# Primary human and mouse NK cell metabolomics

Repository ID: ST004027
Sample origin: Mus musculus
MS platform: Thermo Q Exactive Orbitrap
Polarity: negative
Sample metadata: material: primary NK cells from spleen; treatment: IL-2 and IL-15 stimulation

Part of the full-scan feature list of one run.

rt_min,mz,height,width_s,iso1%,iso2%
10.25,143.034,4.4e4,34,-,-
10.25,182.896,2.2e4,119,-,-
10.25,629.135,1.8e4,12,-,-
10.25,207.050,1.3e4,166,-,-
10.25,99.043,1.2e4,29,-,-
10.25,382.206,1.1e4,63,-,-
10.25,123.901,1.0e4,32,-,-
10.25,196.044,6.8e3,17,-,-
10.29,174.954,3.9e4,145,-,-
10.29,100.003,1.4e4,53,-,-
10.29,178.950,1.2e4,109,-,-
10.29,101.032,7.3e3,114,-,-
10.33,168.058,1.3e4,34,-,-
10.33,92.021,1.1e4,118,-,-
10.33,344.150,9.9e3,38,-,-
10.33,253.144,8.7e3,66,-,-
10.33,111.044,7.8e3,43,-,-
10.33,197.957,7.6e3,27,-,-
10.37,186.997,1.7e4,27,-,-
10.37,306.979,1.5e4,12,-,-
10.37,93.000,1.1e4,84,-,-
10.37,357.192,9.1e3,41,-,-
10.37,169.123,7.0e3,29,-,-
10.37,99.018,6.4e3,19,-,-
10.41,115.003,3.3e4,19,-,-
10.41,88.003,1.2e4,36,-,-
10.41,391.197,9.0e3,24,-,-
10.41,182.936,7.6e3,10,-,-
10.41,195.029,6.8e3,17,-,-
10.41,317.124,6.4e3,19,-,-
10.46,197.020,7.4e3,34,-,-
10.50,184.967,4.4e4,38,-,-
10.50,206.075,9.7e3,19,-,-
10.50,259.082,9.5e3,24,-,-
10.50,153.066,8.8e3,27,-,-
10.50,275.935,6.6e3,19,-,-
10.53,165.011,1.4e4,84,-,-
10.53,373.187,1.0e4,42,-,-
10.53,255.197,8.5e3,48,-,-
10.53,371.998,8.1e3,24,-,-
10.53,236.105,7.7e3,12,-,-
10.53,331.000,6.1e3,12,-,-
10.57,194.939,3.2e4,142,-,-
10.57,146.053,1.6e4,36,-,-
10.57,543.523,1.4e4,21,-,-
10.57,122.988,1.1e4,29,-,-
10.57,184.097,1.0e4,53,-,-
10.57,250.947,8.5e3,31,-,-
10.57,247.155,8.3e3,17,-,-
10.57,234.106,8.1e3,19,-,-
10.57,556.996,7.3e3,17,-,-
10.57,156.012,6.5e3,33,-,-
10.57,357.155,5.5e3,12,-,-
10.61,180.958,1.3e4,113,-,-
10.61,490.873,1.2e4,48,-,-
10.61,122.024,9.3e3,38,-,-
10.61,102.019,7.7e3,38,-,-
10.61,153.055,7.5e3,19,-,-
10.65,184.001,2.2e4,17,-,-
10.65,684.047,1.7e4,34,-,-
10.65,149.060,8.1e3,67,-,-
10.65,264.161,7.2e3,17,-,-
10.65,212.937,7.0e3,31,-,-
10.65,206.975,5.9e3,19,-,-
10.70,74.993,4.1e4,191,-,-
10.70,122.906,2.6e4,63,-,-
10.70,288.058,9.9e3,43,-,-
10.70,244.119,9.4e3,17,-,-
10.74,362.051,3.1e4,14,-,-
10.74,425.081,1.6e4,9,-,-
10.74,239.092,9.7e3,41,-,-
10.77,143.034,4.4e4,36,-,-
10.77,188.939,1.3e4,120,-,-
10.77,378.045,1.1e4,105,-,-
10.77,366.035,8.2e3,31,-,-
10.77,101.087,7.1e3,174,-,-
10.81,259.022,1.4e4,31,-,-
10.81,132.029,1.2e4,14,-,-
10.81,289.166,9.0e3,14,-,-
10.81,297.243,8.5e3,43,-,-
10.81,201.040,7.9e3,22,-,-
10.81,185.029,7.2e3,87,-,-
10.81,122.026,6.7e3,14,-,-
10.85,170.118,1.0e4,26,-,-
10.85,234.921,9.0e3,21,-,-
10.89,574.525,1.3e4,53,-,-
10.89,214.189,5.5e3,24,-,-
10.93,140.917,4.1e4,67,-,-
10.93,338.066,2.2e4,41,-,-
10.93,234.158,1.1e4,63,-,-
10.93,237.950,1.0e4,22,-,-
10.93,260.122,7.5e3,24,-,-
10.93,116.079,7.1e3,19,-,-
10.97,74.024,1.2e4,77,-,-
10.97,371.998,8.7e3,20,-,-
10.97,186.077,7.6e3,38,-,-
11.01,644.539,1.7e4,17,-,-
11.01,247.082,1.2e4,111,-,-
11.01,127.075,1.2e4,140,-,-
11.01,259.082,1.2e4,66,-,-
11.01,298.914,1.1e4,78,-,-
11.01,271.192,9.6e3,12,-,-
11.01,556.996,9.1e3,46,-,-
11.01,492.871,8.2e3,17,-,-
11.01,123.901,7.8e3,46,-,-
11.01,184.892,7.6e3,67,-,-
11.05,99.044,1.3e4,27,-,-
11.05,182.991,7.1e3,20,-,-
11.05,99.017,6.4e3,37,-,-
11.05,246.930,5.7e3,27,-,-
11.09,184.952,2.2e4,133,-,-
11.09,613.537,2.1e4,34,-,-
11.09,101.056,1.6e4,97,-,-
11.09,236.953,1.5e4,58,-,-
11.09,100.003,1.4e4,94,-,-
11.09,373.186,1.1e4,102,-,-
11.09,123.988,1.0e4,20,-,-
11.09,185.111,8.9e3,48,-,-
11.09,154.050,8.1e3,25,-,-
11.09,220.146,7.9e3,51,-,-
11.09,198.076,7.3e3,22,-,-
11.09,264.117,6.2e3,20,-,-
11.14,263.475,2.2e4,41,-,-
11.14,245.067,1.0e4,70,-,-
11.14,394.019,8.2e3,51,-,-
11.14,134.046,7.8e3,19,-,-
11.14,146.987,7.7e3,65,-,-
11.14,228.932,7.5e3,19,-,-
11.14,287.150,7.2e3,17,-,-
11.14,174.048,7.1e3,19,-,-
11.14,170.045,7.0e3,20,-,-
11.17,313.931,3.6e4,140,-,-
11.17,359.207,9.3e3,22,-,-
11.17,331.140,8.7e3,34,-,-
11.17,277.093,7.9e3,17,-,-
11.22,289.068,2.1e4,14,-,-
11.22,402.011,2.0e4,12,-,-
11.22,195.905,1.6e4,80,-,-
11.22,167.053,1.2e4,95,-,-
11.22,312.993,1.1e4,246,-,-
11.22,144.074,9.3e3,36,-,-
11.22,168.066,8.3e3,24,-,-
11.26,164.954,1.2e4,169,-,-
11.26,312.172,1.0e4,128,-,-
11.26,273.171,1.0e4,17,-,-
11.26,357.192,9.0e3,65,-,-
11.26,240.088,6.7e3,32,-,-
11.30,152.970,1.6e4,278,-,-
11.30,308.143,1.2e4,97,-,-
11.30,329.160,1.0e4,271,-,-
11.33,184.968,3.7e4,39,-,-
11.33,611.144,3.3e4,14,-,-
11.33,513.023,1.7e4,61,-,-
11.33,186.077,1.1e4,24,-,-
11.33,229.071,8.6e3,15,-,-
11.33,91.077,8.5e3,34,-,-
11.38,143.034,4.3e4,44,-,-
11.38,323.135,1.2e4,231,-,-
11.38,76.990,9.5e3,153,-,-
11.38,299.113,9.4e3,17,-,-
11.38,146.045,8.0e3,27,-,-
11.38,258.921,7.7e3,39,-,-
11.42,91.078,1.8e4,29,-,-
11.42,675.533,1.0e4,39,-,-
11.42,83.993,9.6e3,21,-,-
11.42,319.140,8.6e3,31,-,-
11.42,318.164,8.2e3,17,-,-
11.46,233.066,1.4e4,73,-,-
11.46,241.144,1.2e4,222,-,-
11.46,277.093,1.1e4,31,-,-
11.46,490.873,1.0e4,29,-,-
11.46,285.171,6.2e3,34,-,-
11.50,543.523,1.4e4,58,-,-
11.50,208.097,8.2e3,60,-,-
11.50,122.024,7.4e3,19,-,-
11.50,181.061,5.8e3,20,-,-
11.54,211.097,1.2e4,94,-,-
11.54,225.113,9.8e3,36,-,-
11.54,366.035,6.8e3,10,-,-
11.58,99.001,2.4e4,24,-,-
11.58,359.208,9.2e3,14,-,-
11.62,210.972,2.0e4,33,-,-
11.62,154.050,9.8e3,17,-,-
11.62,287.150,9.7e3,12,-,-
11.62,227.019,9.5e3,51,-,-
11.62,529.955,7.9e3,48,-,-
11.66,164.002,2.2e4,43,-,-
11.66,99.044,1.1e4,24,-,-
11.66,136.952,9.8e3,12,-,-
11.66,279.109,8.3e3,43,-,-
11.66,118.998,7.6e3,29,-,-
11.70,308.048,4.1e4,19,-,-
11.70,288.950,2.6e4,27,-,-
11.70,158.934,1.9e4,14,-,-
11.70,134.915,1.8e4,19,-,-
11.70,131.082,1.1e4,19,-,-
11.70,312.972,1.1e4,68,-,-
11.70,305.124,1.1e4,109,-,-
11.74,262.953,4.2e4,17,-,-
11.74,194.927,3.7e4,12,-,-
11.74,216.909,3.7e4,12,-,-
11.74,98.955,3.6e4,17,-,-
11.74,118.941,3.5e4,17,-,-
11.74,174.937,2.6e4,10,-,-
11.74,200.986,1.9e4,24,-,-
11.74,163.024,1.3e4,70,-,-
11.74,180.942,1.2e4,15,-,-
11.74,205.035,1.2e4,58,-,-
11.74,153.065,9.6e3,58,-,-
11.74,313.165,9.5e3,65,-,-
11.74,272.922,7.3e3,19,-,-
11.78,184.953,1.9e4,22,-,-
11.78,268.071,1.4e4,361,-,-
11.78,330.030,1.3e4,14,-,-
11.78,301.129,8.7e3,141,-,-
11.78,246.981,8.2e3,46,-,-
11.78,261.062,8.0e3,22,-,-
11.82,94.976,1.7e4,36,-,-
11.82,219.051,1.5e4,34,-,-
11.82,206.075,1.3e4,75,-,-
11.82,139.075,1.3e4,51,-,-
11.82,242.221,1.0e4,157,-,-
11.82,275.077,8.1e3,19,-,-
11.82,196.044,6.5e3,22,-,-
11.86,354.061,2.5e4,22,-,-
11.86,229.071,1.2e4,39,-,-
11.86,176.983,5.5e3,24,-,-
11.90,173.008,4.5e4,17,-,-
11.90,187.133,1.3e4,116,-,-
11.90,247.155,9.5e3,88,-,-
11.90,93.000,9.3e3,10,-,-
11.90,292.148,8.7e3,43,-,-
11.95,310.902,2.4e4,39,-,-
11.95,101.063,1.5e4,29,-,-
11.95,292.891,6.6e3,12,-,-
11.98,442.017,4.3e4,20,-,-
11.98,99.002,3.4e4,61,-,-
11.98,143.034,3.4e4,19,-,-
11.98,99.009,2.9e4,73,-,-
11.98,575.024,1.8e4,41,-,-
11.98,128.071,1.2e4,226,-,-
11.98,170.118,1.0e4,44,-,-
11.98,244.119,9.5e3,51,-,-
11.98,313.129,8.6e3,22,-,-
11.98,189.131,5.9e3,17,-,-
11.98,234.932,5.8e3,22,-,-
12.02,261.134,1.3e4,39,-,-
12.02,221.082,1.2e4,42,-,-
12.02,209.975,9.9e3,65,-,-
12.02,331.000,9.4e3,44,-,-
12.02,345.155,8.3e3,68,-,-
12.02,184.892,7.9e3,54,-,-
12.02,391.197,6.4e3,46,-,-
12.02,167.071,6.1e3,12,-,-
12.02,205.054,5.8e3,22,-,-
12.06,184.967,4.5e4,10,-,-
12.06,175.024,1.9e4,19,-,-
12.06,99.011,1.5e4,34,-,-
12.06,333.192,1.2e4,192,-,-
12.06,210.913,1.1e4,51,-,-
12.06,166.061,9.0e3,29,-,-
12.06,174.962,7.3e3,19,-,-
12.06,269.139,6.6e3,14,-,-
12.06,116.042,6.0e3,17,-,-
12.10,85.011,2.4e4,285,-,-
12.10,146.053,1.2e4,22,-,-
12.10,556.996,9.6e3,32,-,-
12.10,224.092,9.5e3,34,-,-
12.10,220.147,9.3e3,101,-,-
12.10,104.042,8.9e3,154,-,-
12.10,287.150,7.5e3,54,-,-
12.10,200.941,7.5e3,24,-,-
12.14,613.532,2.4e4,27,-,-
12.14,101.063,1.6e4,60,-,-
12.14,283.119,9.0e3,44,-,-
12.14,389.218,5.9e3,19,-,-
12.18,94.976,1.6e4,31,-,-
12.18,258.921,1.5e4,114,-,-
12.18,574.524,1.5e4,56,-,-
12.18,102.019,8.8e3,63,-,-
12.18,366.035,8.5e3,34,-,-
12.18,591.014,8.2e3,12,-,-
12.18,319.176,6.3e3,22,-,-
12.22,183.031,2.1e4,123,-,-
12.22,636.022,1.6e4,78,-,-
12.22,99.032,1.4e4,80,-,-
12.22,684.050,1.3e4,22,-,-
12.22,153.065,1.2e4,57,-,-
12.22,234.158,7.4e3,19,-,-
12.22,100.039,6.7e3,13,-,-
12.26,182.897,2.1e4,53,-,-
12.26,138.987,1.3e4,111,-,-
12.26,89.060,1.2e4,173,-,-
12.26,208.934,1.1e4,209,-,-
12.26,227.019,7.6e3,65,-,-
12.31,93.000,1.1e4,104,-,-
12.31,155.946,1.0e4,55,-,-
12.31,257.240,8.5e3,15,-,-
12.31,182.936,8.4e3,27,-,-
12.31,138.941,8.4e3,13,-,-
12.31,264.161,8.2e3,12,-,-
12.31,405.212,7.9e3,22,-,-
12.35,99.044,1.1e4,62,-,-
12.35,168.058,9.8e3,116,-,-
12.35,305.160,8.8e3,62,-,-
12.35,312.172,7.7e3,42,-,-
12.39,287.114,1.2e4,178,-,-
12.39,308.057,9.1e3,36,-,-
12.39,196.044,7.2e3,22,-,-
12.43,122.025,9.6e3,31,-,-
12.43,421.168,7.4e3,32,-,-
12.43,315.181,6.6e3,19,-,-
12.47,266.011,1.7e4,82,-,-
12.47,115.003,1.0e4,27,-,-
12.47,159.028,7.4e3,24,-,-
12.51,482.961,2.5e4,51,-,-
12.51,269.139,7.6e3,22,-,-
12.51,174.962,6.5e3,17,-,-
12.55,145.097,2.1e4,14,-,-
12.55,103.064,1.4e4,77,-,-
12.55,211.083,1.2e4,243,-,-
12.55,210.113,1.0e4,22,-,-
12.55,257.176,8.5e3,50,-,-
12.55,392.864,6.9e3,41,-,-
12.59,276.932,2.5e4,126,-,-
12.59,183.066,1.3e4,189,-,-
12.59,236.105,8.8e3,39,-,-
12.59,170.118,7.1e3,21,-,-
12.63,257.103,1.5e4,39,-,-
12.63,123.901,8.6e3,46,-,-
12.63,504.930,6.7e3,24,-,-
12.63,389.218,6.1e3,22,-,-
12.67,481.020,2.4e4,39,-,-
12.67,238.870,1.6e4,35,-,-
12.67,314.887,1.1e4,26,-,-
12.67,288.058,8.5e3,20,-,-
12.67,544.022,7.9e3,41,-,-
12.71,94.992,3.5e4,80,-,-
12.71,229.071,1.2e4,175,-,-
12.71,166.061,1.1e4,31,-,-
12.71,255.197,1.0e4,89,-,-
12.71,153.091,8.8e3,29,-,-
12.71,289.166,8.4e3,36,-,-
12.71,99.018,8.2e3,20,-,-
12.71,331.140,6.7e3,17,-,-
12.75,182.977,1.7e4,150,-,-
12.75,234.872,1.3e4,33,-,-
12.75,298.914,1.3e4,147,-,-
12.75,239.871,1.1e4,24,-,-
12.75,159.893,1.0e4,33,-,-
12.75,174.946,9.6e3,113,-,-
12.75,160.892,9.6e3,26,-,-
12.75,357.192,9.3e3,41,-,-
12.75,317.124,7.7e3,19,-,-
12.75,244.127,6.8e3,26,-,-
12.79,143.034,3.7e4,17,-,-
12.79,240.870,2.3e4,31,-,-
12.79,242.873,1.1e4,26,-,-
12.79,490.874,1.1e4,44,-,-
12.79,241.072,1.1e4,62,-,-
12.79,236.870,9.6e3,21,-,-
12.79,591.015,8.8e3,29,-,-
12.83,433.999,1.4e4,241,-,-
12.83,162.893,1.4e4,38,-,-
12.83,165.011,1.1e4,36,-,-
12.83,199.019,1.1e4,65,-,-
12.83,209.975,1.0e4,24,-,-
12.83,116.042,6.2e3,14,-,-
12.87,99.009,3.0e4,22,-,-
12.87,76.990,1.1e4,38,-,-
12.87,143.001,1.1e4,36,-,-
12.87,219.051,7.4e3,21,-,-
12.87,123.988,7.3e3,21,-,-
12.87,247.155,7.0e3,19,-,-
12.87,377.142,6.6e3,28,-,-
12.87,205.035,6.4e3,23,-,-
12.87,211.060,6.1e3,28,-,-
12.91,644.540,9.5e3,29,-,-
12.91,264.161,7.8e3,21,-,-
12.91,312.972,7.6e3,45,-,-
12.91,102.019,7.3e3,31,-,-
12.95,184.967,4.2e4,60,-,-
12.95,185.997,2.8e4,96,-,-
12.95,237.871,2.1e4,14,-,-
12.95,101.063,1.4e4,75,-,-
12.95,359.208,9.6e3,67,-,-
12.95,301.129,9.2e3,84,-,-
12.95,182.992,7.1e3,38,-,-
12.95,139.075,7.0e3,19,-,-
12.99,613.533,3.2e4,12,-,-
12.99,195.086,1.6e4,19,-,-
12.99,115.003,1.0e4,18,-,-
12.99,614.036,8.6e3,16,-,-
13.03,131.082,3.1e4,21,-,-
13.03,197.957,1.0e4,123,-,-
13.03,312.172,8.5e3,96,-,-
13.03,94.954,8.4e3,211,-,-
13.03,111.044,7.2e3,19,-,-
13.06,143.034,3.5e4,19,-,-
13.06,94.992,3.2e4,17,-,-
